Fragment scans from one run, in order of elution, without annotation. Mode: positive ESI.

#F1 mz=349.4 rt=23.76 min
(331.2 1000)
(349.3 633)
(291.2 535)
(289.2 321)
(261.2 236)
(307.2 121)
(303.2 113)
(292.2 101)
(251.0 96)
(332.1 83)
(271.1 78)
(308.1 74)
(237.1 70)
(287.1 62)
(304.6 61)
(248.7 57)
(275.0 57)
(321.2 54)
(249.4 43)
(239.1 43)
(219.2 41)
(319.3 41)
(313.2 40)
(293.2 40)
(151.2 40)
(145.0 38)
(205.0 38)
(217.3 38)

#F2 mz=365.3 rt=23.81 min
(347.2 1000)
(307.1 475)
(305.1 459)
(243.1 383)
(265.2 180)
(329.3 176)
(277.2 150)
(303.1 119)
(221.0 113)
(319.2 103)
(301.3 96)
(251.2 95)
(287.3 79)
(337.2 78)
(291.1 68)
(249.4 58)
(207.2 57)
(321.3 56)
(204.9 55)
(223.1 50)
(338.4 50)
(239.1 48)
(330.0 45)
(195.0 42)
(231.2 41)
(323.1 40)
(289.1 39)
(237.0 39)

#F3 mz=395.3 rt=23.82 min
(377.2 1000)
(337.2 470)
(334.8 351)
(359.2 325)
(335.4 230)
(251.1 229)
(209.1 224)
(349.2 218)
(307.2 192)
(277.3 188)
(351.5 184)
(223.0 177)
(319.3 176)
(317.7 162)
(237.2 155)
(233.0 131)
(321.3 130)
(153.1 123)
(264.9 117)
(249.1 114)
(293.2 111)
(267.2 111)
(181.2 107)
(295.1 106)
(275.2 98)
(331.2 84)
(372.7 80)
(279.2 80)

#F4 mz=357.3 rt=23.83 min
(296.2 1000)
(339.2 629)
(357.4 600)
(268.8 394)
(265.3 215)
(247.3 201)
(315.9 137)
(311.2 118)
(313.0 117)
(121.1 104)
(299.0 103)
(287.1 95)
(283.1 90)
(297.3 89)
(201.2 75)
(209.0 68)
(171.2 63)
(197.1 56)
(246.2 54)
(281.2 54)
(263.2 53)
(164.8 50)
(115.0 50)
(149.1 50)
(321.2 48)
(215.0 48)
(279.2 48)
(122.9 46)

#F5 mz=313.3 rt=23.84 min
(268.2 1000)
(295.2 611)
(181.0 562)
(252.3 296)
(255.2 259)
(183.0 189)
(313.2 169)
(253.2 149)
(282.2 142)
(195.0 140)
(267.0 140)
(123.0 138)
(254.5 116)
(137.0 97)
(296.2 96)
(240.5 84)
(197.2 81)
(293.4 76)
(272.0 71)
(237.0 67)
(273.1 67)
(169.0 63)
(308.3 62)
(239.0 60)
(159.1 59)
(277.2 58)
(124.9 54)
(271.2 52)

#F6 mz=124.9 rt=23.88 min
(106.9 1000)
(96.8 625)
(124.9 153)
(80.9 96)
(82.9 69)
(78.9 69)
(68.8 40)

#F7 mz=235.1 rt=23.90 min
(217.2 1000)
(179.1 672)
(175.0 173)
(177.0 148)
(151.1 127)
(188.9 114)
(161.1 108)
(122.9 104)
(191.1 81)
(149.1 79)
(193.9 76)
(192.9 76)
(207.0 75)
(199.2 61)
(132.9 48)
(162.9 47)
(135.1 45)
(176.3 44)
(106.9 44)
(121.0 42)
(165.2 42)
(136.9 41)
(159.1 40)
(119.0 35)
(173.0 35)
(147.0 32)
(125.1 31)
(110.9 25)

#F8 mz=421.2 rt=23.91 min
(321.2 1000)
(403.2 605)
(361.3 302)
(267.1 260)
(363.3 246)
(146.9 218)
(221.0 195)
(202.9 104)
(377.2 102)
(333.1 98)
(307.2 78)
(293.2 77)
(375.5 73)
(385.4 73)
(347.3 70)
(249.2 51)
(263.2 49)
(379.3 44)
(359.4 42)
(233.1 37)
(291.1 31)
(341.4 31)
(317.4 29)
(275.3 29)
(348.7 28)
(289.2 25)
(319.4 25)
(362.1 25)

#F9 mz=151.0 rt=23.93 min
(109.0 1000)
(94.9 896)
(122.8 586)
(132.9 482)
(80.9 249)
(106.9 224)
(92.8 111)
(88.9 90)
(90.9 81)
(150.9 80)
(104.9 71)
(109.9 56)
(68.9 37)
(129.8 37)
(78.8 34)
(123.7 23)
(82.8 22)
(70.9 21)
(120.9 21)
(135.9 21)

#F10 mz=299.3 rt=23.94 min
(268.2 1000)
(281.2 941)
(198.9 410)
(254.3 332)
(253.1 284)
(98.9 226)
(238.1 225)
(282.3 185)
(271.2 120)
(256.3 105)
(242.9 105)
(258.1 94)
(143.1 92)
(240.3 63)
(239.0 63)
(263.1 60)
(257.2 59)
(99.9 58)
(217.1 54)
(211.0 53)
(255.2 47)
(193.0 43)
(207.0 41)
(85.8 40)
(233.1 40)
(182.8 40)
(187.0 38)
(171.1 37)

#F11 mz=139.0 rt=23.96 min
(120.9 1000)
(96.9 522)
(138.9 420)
(110.9 228)
(94.9 179)
(97.8 131)
(93.0 108)
(68.8 99)
(96.0 81)
(80.9 54)
(79.0 39)
(83.0 36)

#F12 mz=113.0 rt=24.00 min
(92.5 1000)
(91.8 606)
(94.8 450)
(84.8 338)
(112.8 108)
(101.5 105)
(66.8 85)
(70.9 71)
(82.9 66)
(97.9 47)
(56.7 38)
(100.8 27)
(64.8 20)

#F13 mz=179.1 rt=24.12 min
(137.0 1000)
(160.9 549)
(137.9 240)
(123.0 233)
(151.0 157)
(121.0 153)
(108.9 90)
(133.0 85)
(119.0 69)
(135.1 49)
(94.8 23)
(158.0 22)

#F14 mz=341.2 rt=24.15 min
(323.3 1000)
(209.1 475)
(325.2 336)
(280.2 310)
(295.2 200)
(283.0 189)
(305.2 176)
(281.3 153)
(171.1 137)
(182.9 117)
(109.1 116)
(197.2 109)
(285.0 108)
(296.2 105)
(300.2 99)
(265.2 85)
(207.1 83)
(122.8 79)
(189.0 77)
(131.0 73)
(267.2 73)
(311.4 73)
(229.0 69)
(137.1 68)
(279.0 67)
(277.0 67)
(253.3 67)
(332.2 66)

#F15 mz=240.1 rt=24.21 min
(183.0 1000)
(109.0 958)
(94.9 641)
(240.2 631)
(80.9 262)
(222.0 235)
(122.9 170)
(97.0 146)
(198.9 128)
(82.9 122)
(84.9 113)
(165.1 94)
(211.9 86)
(113.1 71)
(210.1 61)
(98.8 55)
(163.3 30)
(194.1 29)
(225.1 27)
(113.8 25)
(166.1 25)
(197.8 24)
(193.3 22)
(195.9 22)
(79.0 21)
(224.2 21)
(191.4 21)

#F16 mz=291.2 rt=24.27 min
(273.1 1000)
(233.1 519)
(249.2 356)
(255.2 340)
(203.0 207)
(231.3 203)
(245.1 198)
(247.1 190)
(163.1 174)
(262.9 152)
(151.0 152)
(250.1 142)
(179.1 122)
(161.0 115)
(165.1 107)
(229.1 105)
(235.1 103)
(217.2 98)
(274.4 90)
(136.9 89)
(177.1 83)
(109.0 80)
(232.2 78)
(153.1 69)
(191.0 68)
(135.0 57)
(227.1 54)
(123.0 53)

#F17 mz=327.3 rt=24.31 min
(309.2 1000)
(299.3 829)
(98.9 354)
(253.1 280)
(282.3 266)
(136.9 235)
(133.0 235)
(267.3 213)
(291.2 193)
(327.1 188)
(266.2 181)
(269.1 180)
(197.1 175)
(214.9 171)
(281.2 148)
(191.1 138)
(239.1 137)
(155.1 131)
(286.1 118)
(123.0 101)
(179.1 99)
(268.2 96)
(283.1 96)
(211.0 95)
(199.1 92)
(108.8 89)
(221.0 85)
(181.2 81)

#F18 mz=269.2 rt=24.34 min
(233.1 1000)
(123.0 682)
(251.1 498)
(109.0 488)
(137.0 440)
(163.1 337)
(127.1 317)
(191.1 283)
(177.1 211)
(148.9 165)
(164.9 106)
(151.1 101)
(193.0 99)
(209.0 96)
(169.1 67)
(207.2 67)
(94.9 64)
(223.1 56)
(227.2 55)
(81.0 53)
(225.1 47)
(98.9 46)
(211.1 42)
(121.1 41)
(241.1 40)
(181.0 36)
(141.0 35)
(228.1 35)

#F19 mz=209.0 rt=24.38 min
(167.8 1000)
(191.1 611)
(167.2 273)
(135.0 171)
(162.8 170)
(151.0 157)
(152.9 139)
(209.1 122)
(193.0 103)
(180.8 87)
(113.0 79)
(149.0 77)
(121.0 62)
(109.1 60)
(125.0 58)
(82.9 57)
(194.0 39)
(111.0 39)
(133.0 36)
(173.1 30)
(143.9 29)
(123.0 28)
(165.1 27)
(177.2 26)
(168.5 23)
(95.0 23)
(166.2 20)

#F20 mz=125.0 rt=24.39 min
(107.0 1000)
(96.8 745)
(125.0 255)
(82.9 184)
(68.8 146)
(80.8 68)
(84.0 62)
(56.9 50)
(78.8 42)
(66.8 22)

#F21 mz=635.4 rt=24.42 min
(635.5 1000)
(617.3 138)
(507.2 47)
(618.3 44)
(295.4 40)
(407.5 38)
(573.3 37)
(413.5 36)
(577.4 34)
(405.2 33)
(531.3 32)
(360.4 31)
(316.9 31)
(419.3 30)
(561.4 30)
(481.4 29)
(475.1 28)
(533.4 27)
(447.4 26)
(269.1 25)
(479.5 25)
(505.5 24)
(517.5 23)
(482.4 21)
(347.2 21)
(529.6 20)
(592.6 19)
(363.2 19)

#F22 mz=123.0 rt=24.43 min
(123.0 1000)
(80.8 543)
(94.9 443)
(81.9 275)
(66.9 59)
(56.8 49)
(92.9 26)
(105.0 20)

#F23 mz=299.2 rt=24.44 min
(268.3 1000)
(254.3 853)
(281.1 811)
(98.9 301)
(238.2 269)
(271.3 263)
(253.4 159)
(195.2 97)
(258.2 91)
(257.0 81)
(282.3 80)
(211.2 70)
(122.8 63)
(215.2 62)
(263.3 60)
(109.0 56)
(255.7 54)
(117.0 54)
(134.1 53)
(183.1 51)
(239.3 49)
(197.2 45)
(243.1 44)
(107.2 38)
(218.1 38)
(155.2 37)
(124.6 36)
(267.1 35)

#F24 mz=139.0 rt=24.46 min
(120.9 1000)
(96.8 502)
(97.9 377)
(138.8 353)
(110.9 208)
(94.9 147)
(68.9 92)
(96.2 78)
(92.7 52)
(98.9 48)
(82.9 31)
(80.7 24)

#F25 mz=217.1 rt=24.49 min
(175.0 1000)
(199.0 884)
(161.0 564)
(147.0 553)
(158.9 493)
(133.0 405)
(217.0 396)
(171.0 366)
(120.9 342)
(175.8 291)
(189.0 288)
(157.0 230)
(94.9 230)
(172.9 197)
(118.9 159)
(187.7 142)
(96.9 133)
(155.9 125)
(208.3 112)
(177.1 106)
(134.9 97)
(122.9 80)
(196.2 73)
(109.0 73)
(162.0 60)
(129.1 58)
(107.0 57)
(184.0 52)

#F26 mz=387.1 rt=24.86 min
(172.0 1000)
(183.7 897)
(128.1 799)
(259.8 198)
(115.9 183)
(311.2 150)
(369.3 136)
(266.0 109)
(326.4 91)
(190.2 84)
(173.0 70)
(368.3 56)
(255.1 54)
(284.2 45)
(271.9 44)
(327.3 34)
(287.2 34)
(201.7 32)
(184.8 31)
(246.9 29)
(187.1 27)
(195.0 22)
(266.9 22)
(129.0 22)
(346.5 21)

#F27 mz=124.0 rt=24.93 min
(123.9 1000)
(82.8 987)
(105.8 233)
(97.0 78)
(95.9 74)
(80.9 31)

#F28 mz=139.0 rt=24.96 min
(97.9 1000)
(121.0 946)
(96.9 499)
(138.9 294)
(110.9 224)
(95.0 147)
(92.8 80)
(82.9 56)
(68.9 45)
(96.0 42)
(80.9 41)
(56.8 35)
(121.9 23)
(117.4 23)
(108.9 23)
(91.0 22)

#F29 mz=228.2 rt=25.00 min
(101.9 1000)
(87.9 589)
(228.1 392)
(116.0 366)
(129.9 313)
(73.9 174)
(144.0 128)
(209.8 84)
(186.0 83)
(158.2 80)
(186.9 72)
(70.8 70)
(172.1 67)
(169.9 62)
(120.9 58)
(168.9 57)
(108.9 57)
(100.0 56)
(182.1 55)
(83.0 55)
(80.9 52)
(84.8 49)
(95.0 44)
(92.9 41)
(135.3 35)
(110.0 34)
(200.3 31)
(110.9 31)

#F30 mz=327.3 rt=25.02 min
(309.2 1000)
(132.9 674)
(282.3 429)
(214.9 385)
(138.9 360)
(327.2 335)
(181.0 312)
(210.9 263)
(266.5 240)
(171.0 234)
(253.1 214)
(145.2 203)
(234.9 190)
(221.2 185)
(249.2 164)
(136.9 161)
(286.3 160)
(117.0 152)
(169.2 137)
(229.1 136)
(239.3 129)
(285.0 127)
(299.4 125)
(291.1 123)
(280.9 123)
(197.1 121)
(283.2 115)
(194.9 97)

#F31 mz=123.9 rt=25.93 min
(123.9 1000)
(82.9 789)
(81.9 133)
(96.9 76)
(107.0 32)
(96.0 25)
(105.8 19)

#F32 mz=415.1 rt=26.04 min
(211.9 1000)
(172.0 914)
(267.9 554)
(128.0 413)
(339.1 190)
(190.0 126)
(265.9 116)
(285.8 90)
(230.0 87)
(300.0 63)
(288.0 61)
(293.0 59)
(327.1 49)
(397.3 43)
(208.0 40)
(261.3 33)
(209.8 32)
(359.2 32)
(251.1 30)
(263.1 28)

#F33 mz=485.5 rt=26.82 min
(148.9 1000)
(383.4 654)
(215.1 626)
(150.9 430)
(172.9 203)
(204.9 190)
(190.8 178)
(164.9 157)
(355.5 147)
(166.9 133)
(201.0 131)
(187.0 121)
(229.1 111)
(369.4 109)
(401.4 99)
(333.2 80)
(371.3 77)
(220.8 77)
(158.9 77)
(389.2 75)
(174.9 56)
(219.0 55)
(152.0 54)
(341.3 51)
(202.9 46)
(299.3 45)
(359.2 41)
(305.4 40)

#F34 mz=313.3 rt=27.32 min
(257.2 1000)
(94.9 468)
(108.9 318)
(122.9 302)
(97.0 191)
(239.0 156)
(295.1 124)
(165.0 102)
(173.0 99)
(136.9 86)
(102.9 60)
(138.8 52)
(237.3 50)
(111.0 44)
(151.0 41)
(247.1 41)
(158.9 40)
(125.0 37)
(203.0 33)
(120.9 31)
(229.4 28)
(276.9 28)
(255.0 24)
(201.1 23)
(88.9 22)
(122.2 21)

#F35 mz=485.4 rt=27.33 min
(148.9 1000)
(215.0 925)
(383.3 815)
(151.0 414)
(401.3 316)
(190.9 220)
(201.0 204)
(233.0 200)
(159.0 187)
(221.0 161)
(299.1 156)
(205.0 139)
(333.2 135)
(166.9 130)
(187.0 127)
(136.9 111)
(173.0 96)
(373.3 91)
(219.1 81)
(319.4 77)
(355.2 73)
(146.9 69)
(203.1 66)
(275.2 56)
(396.1 54)
(257.1 49)
(425.3 48)
(345.2 47)

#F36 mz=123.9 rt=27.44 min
(124.0 1000)
(82.8 865)
(82.1 117)
(80.9 55)
(95.0 49)
(105.8 39)
(97.0 33)
(107.1 29)
(95.9 23)
(55.1 21)

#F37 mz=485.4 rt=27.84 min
(149.0 1000)
(215.0 937)
(383.3 840)
(150.9 565)
(401.4 208)
(233.0 198)
(166.9 194)
(164.9 189)
(201.1 174)
(186.9 168)
(191.0 110)
(219.1 101)
(172.9 94)
(205.0 92)
(293.0 88)
(220.9 77)
(369.3 69)
(301.2 68)
(341.2 65)
(257.3 59)
(203.0 56)
(285.2 54)
(355.3 52)
(189.1 49)
(327.1 48)
(137.0 46)
(333.1 43)
(400.7 42)

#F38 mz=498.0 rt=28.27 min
(349.4 1000)
(379.7 406)
(341.2 291)
(257.4 216)
(480.2 206)
(457.2 162)
(269.0 150)
(309.2 137)
(278.7 120)
(253.2 106)
(423.5 90)
(311.5 75)
(184.0 49)

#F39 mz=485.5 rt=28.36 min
(149.0 1000)
(383.3 690)
(215.0 577)
(150.9 491)
(159.0 270)
(233.0 263)
(201.0 198)
(205.1 182)
(186.9 174)
(401.4 151)
(389.2 138)
(164.9 131)
(173.1 125)
(167.1 116)
(190.9 95)
(355.5 90)
(219.0 71)
(341.2 70)
(373.4 62)
(381.2 55)
(327.2 46)
(221.1 42)
(425.2 40)
(333.2 38)
(371.2 35)
(229.0 31)
(359.2 31)
(145.0 30)

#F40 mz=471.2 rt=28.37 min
(172.1 1000)
(268.0 877)
(190.1 132)
(319.1 126)
(395.0 106)
(265.9 62)
(286.0 55)
(173.1 41)
(317.4 27)
(453.6 27)
(353.0 22)

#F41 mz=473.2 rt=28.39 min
(270.0 1000)
(171.9 854)
(267.9 155)
(192.1 98)
(321.2 82)
(397.3 80)
(287.8 70)
(174.1 68)
(173.0 53)
(319.2 53)
(190.0 35)
(358.0 27)
(403.8 27)
(271.0 23)

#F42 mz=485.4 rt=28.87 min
(215.1 1000)
(148.9 956)
(150.9 652)
(383.3 640)
(165.0 286)
(201.0 274)
(166.9 253)
(233.0 210)
(190.9 195)
(221.1 188)
(333.3 181)
(187.0 173)
(203.1 143)
(401.1 131)
(159.0 114)
(218.9 103)
(389.4 102)
(299.1 100)
(136.7 88)
(173.0 86)
(448.6 67)
(369.3 66)
(189.0 62)
(341.3 57)
(143.1 55)
(229.0 45)
(387.5 45)
(205.1 43)

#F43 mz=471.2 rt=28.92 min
(172.1 1000)
(268.0 977)
(190.1 208)
(285.6 145)
(266.0 116)
(269.1 112)
(171.4 111)
(471.3 58)
(267.4 58)
(319.2 50)
(395.1 48)
(317.1 38)
(204.4 35)
(287.0 33)
(453.5 31)
(135.0 26)
(260.1 23)
(283.2 22)
(338.1 22)
(261.2 20)
(393.3 20)

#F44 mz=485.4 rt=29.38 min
(149.0 1000)
(215.0 708)
(383.3 521)
(151.0 395)
(165.1 226)
(401.1 161)
(201.0 154)
(190.9 140)
(186.9 130)
(205.0 99)
(173.0 95)
(157.0 91)
(355.4 74)
(219.1 69)
(341.2 62)
(305.4 60)
(159.0 58)
(220.8 53)
(167.0 52)
(467.3 51)
(303.1 49)
(144.9 47)
(373.4 46)
(173.7 45)
(203.1 41)
(371.4 39)
(291.3 37)
(389.5 35)

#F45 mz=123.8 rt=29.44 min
(123.9 1000)
(82.9 771)
(81.9 190)
(80.8 91)
(94.8 45)
(106.7 41)
(96.9 29)
(95.8 24)
(67.0 24)

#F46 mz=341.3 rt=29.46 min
(285.2 1000)
(108.9 357)
(123.0 321)
(111.0 262)
(150.9 126)
(137.1 115)
(249.0 100)
(215.2 93)
(193.2 86)
(229.2 84)
(153.2 74)
(267.2 69)
(97.1 66)
(124.8 55)
(173.1 54)
(179.1 48)
(298.3 47)
(325.0 46)
(121.0 45)
(247.3 37)
(191.2 37)
(135.1 35)
(159.0 34)
(149.1 33)
(167.2 32)
(144.9 31)
(207.0 30)
(219.2 29)

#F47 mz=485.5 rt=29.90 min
(148.9 1000)
(215.1 915)
(150.9 633)
(383.3 578)
(233.0 280)
(201.0 270)
(166.8 234)
(165.0 221)
(219.2 200)
(190.8 191)
(401.3 169)
(187.1 155)
(172.9 154)
(205.1 126)
(188.9 108)
(355.3 107)
(221.0 87)
(425.5 85)
(158.9 80)
(203.0 66)
(217.1 61)
(257.2 59)
(305.2 58)
(319.4 55)
(247.3 52)
(229.3 50)
(137.1 48)
(341.3 36)

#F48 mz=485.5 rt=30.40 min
(148.8 1000)
(215.1 600)
(151.0 539)
(383.4 459)
(165.1 164)
(190.9 161)
(205.0 159)
(355.3 105)
(341.0 102)
(186.9 86)
(158.9 81)
(221.1 81)
(233.1 78)
(202.8 77)
(400.9 77)
(373.2 76)
(368.9 74)
(167.0 61)
(200.9 59)
(229.1 59)
(371.4 58)
(219.1 56)
(197.2 56)
(389.4 55)
(401.5 49)
(439.2 46)
(333.3 45)
(369.5 44)

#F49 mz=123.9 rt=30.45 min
(82.8 1000)
(124.0 914)
(81.9 192)
(95.9 126)
(81.0 89)
(96.9 75)

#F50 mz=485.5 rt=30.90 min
(148.9 1000)
(215.1 784)
(150.9 621)
(383.4 512)
(201.0 270)
(355.3 236)
(164.9 198)
(172.9 196)
(187.0 171)
(369.3 157)
(319.3 132)
(233.1 124)
(166.9 119)
(218.9 107)
(333.2 102)
(449.9 100)
(305.1 95)
(158.8 90)
(191.0 75)
(220.9 75)
(371.1 70)
(204.9 63)
(341.4 59)
(401.6 57)
(468.6 57)
(275.1 54)
(229.0 54)
(302.9 53)

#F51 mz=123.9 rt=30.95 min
(82.9 1000)
(123.9 855)
(82.2 100)
(105.8 23)
(80.9 23)

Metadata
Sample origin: Withania somnifera
Mass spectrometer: LTQ XL
This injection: material: root extract
Study: Analysis of botanicals and botanical supplements by LC-MS/MS-based molecular networking: approaches for annotating plant metabolites and authentication
Repository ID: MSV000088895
